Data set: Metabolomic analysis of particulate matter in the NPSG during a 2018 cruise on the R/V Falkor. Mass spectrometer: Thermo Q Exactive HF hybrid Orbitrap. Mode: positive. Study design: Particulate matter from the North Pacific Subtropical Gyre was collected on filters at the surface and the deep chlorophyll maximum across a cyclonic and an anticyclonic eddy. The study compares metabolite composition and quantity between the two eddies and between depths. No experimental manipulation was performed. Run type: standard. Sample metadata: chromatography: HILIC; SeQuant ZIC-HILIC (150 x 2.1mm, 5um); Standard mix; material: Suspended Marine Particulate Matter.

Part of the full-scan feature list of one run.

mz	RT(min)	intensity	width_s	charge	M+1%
145.086	0.54	5.1e4	8	-	-
136.062	0.54	4.8e4	18	-	-
343.175	0.54	4.7e4	7	-	-
237.149	0.55	1.2e5	354	-	-
189.113	0.55	4.4e4	15	-	-
330.191	0.57	6.0e4	19	-	-
122.105	0.57	5.9e4	51	-	-
183.161	0.57	5.1e4	16	-	-
114.055	0.57	4.5e4	15	-	-
143.067	0.58	5.5e4	7	-	-
235.132	0.60	5.5e4	35	-	-
198.113	0.60	4.4e4	10	-	-
335.190	0.63	5.6e4	63	-	-
394.208	0.63	4.3e4	6	-	-
138.099	0.65	6.0e4	10	-	-
376.196	0.65	5.3e4	20	-	-
228.232	0.65	4.9e4	12	-	-
366.373	0.65	4.6e4	13	-	-
129.055	0.65	4.4e4	7	-	-
137.071	0.65	4.0e4	6	-	-
106.066	0.68	5.2e4	33	-	-
223.169	0.69	4.2e4	18	-	-
177.127	0.71	1.2e5	129	-	-
153.077	0.71	6.0e4	89	-	-
97.102	0.71	4.6e4	15	-	-
304.212	0.72	6.7e4	95	-	-
338.181	0.72	4.9e4	18	-	-
221.154	0.72	4.9e4	25	-	-
300.181	0.72	4.5e4	9	-	-
241.003	0.74	1.0e5	195	-	-
287.149	0.74	6.7e4	134	-	-
226.108	0.74	5.1e4	44	-	-
259.118	0.75	7.5e4	79	-	-
340.197	0.75	6.7e4	94	-	-
221.117	0.75	6.5e4	85	-	-
332.170	0.75	6.3e4	51	-	-
145.086	0.75	4.8e4	5	-	-
96.045	0.75	4.6e4	17	-	-
197.081	0.75	4.6e4	8	-	-
309.041	0.75	4.4e4	7	-	-
289.165	0.77	6.0e4	49	-	-
142.123	0.77	5.7e4	31	-	-
126.092	0.77	5.5e4	71	-	-
381.231	0.77	4.8e4	43	-	-
399.394	0.77	4.4e4	10	-	-
260.186	0.77	4.3e4	14	-	-
424.254	0.78	6.3e4	92	-	-
192.102	0.78	5.0e4	25	-	-
188.092	0.78	4.8e4	16	-	-
135.067	0.81	6.6e4	20	-	-
273.170	0.81	6.1e4	80	-	-
138.099	0.81	5.7e4	22	-	-
228.232	0.81	4.9e4	5	-	-
193.159	0.81	4.5e4	13	-	-
448.254	0.83	5.7e4	28	-	-
193.086	0.83	4.8e4	17	-	-
344.206	0.83	4.4e4	7	-	-
183.029	0.84	5.8e4	45	-	-
183.113	0.84	5.3e4	49	-	-
251.985	0.86	1.0e5	343	-	-
337.205	0.86	6.5e4	88	-	-
106.066	0.86	5.2e4	15	-	-
376.197	0.86	5.1e4	19	-	-
223.169	0.86	4.3e4	6	-	-
277.199	0.87	7.6e4	119	-	-
225.021	0.87	5.0e4	16	-	-
434.275	0.87	4.7e4	23	-	-
101.080	0.87	4.5e4	10	-	-
224.128	0.89	6.1e4	83	-	-
137.071	0.89	4.8e4	17	-	-
214.144	0.89	4.4e4	6	-	-
137.107	0.89	3.9e4	7	-	-
213.160	0.91	5.5e4	28	-	-
244.118	0.91	5.2e4	52	-	-
404.264	0.91	4.7e4	9	-	-
114.055	0.92	4.1e4	7	-	-
454.265	0.92	4.1e4	5	-	-
315.301	0.94	6.0e4	68	-	-
143.067	0.94	4.7e4	10	-	-
235.169	0.94	4.4e4	14	-	-
67.055	0.95	4.0e4	8	-	-
265.143	0.97	5.6e4	22	-	-
271.190	0.97	5.3e4	14	-	-
138.055	0.97	5.3e4	18	-	-
220.154	0.97	4.6e4	7	-	-
207.138	0.98	7.7e4	121	-	-
184.105	0.98	7.3e4	89	-	-
105.066	1.00	4.4e4	10	-	-
138.066	1.03	5.5e4	37	-	-
240.123	1.03	5.4e4	8	-	-
102.034	1.03	5.4e4	19	-	-
396.037	1.03	4.9e4	31	-	-
125.091	1.03	4.8e4	17	-	-
169.159	1.03	4.4e4	6	-	-
274.129	1.03	4.2e4	10	-	-
340.348	1.06	6.8e4	89	-	-
309.169	1.06	4.4e4	9	-	-
422.275	1.07	4.8e4	14	-	-
249.185	1.07	4.8e4	9	-	-
198.113	1.07	4.8e4	29	-	-
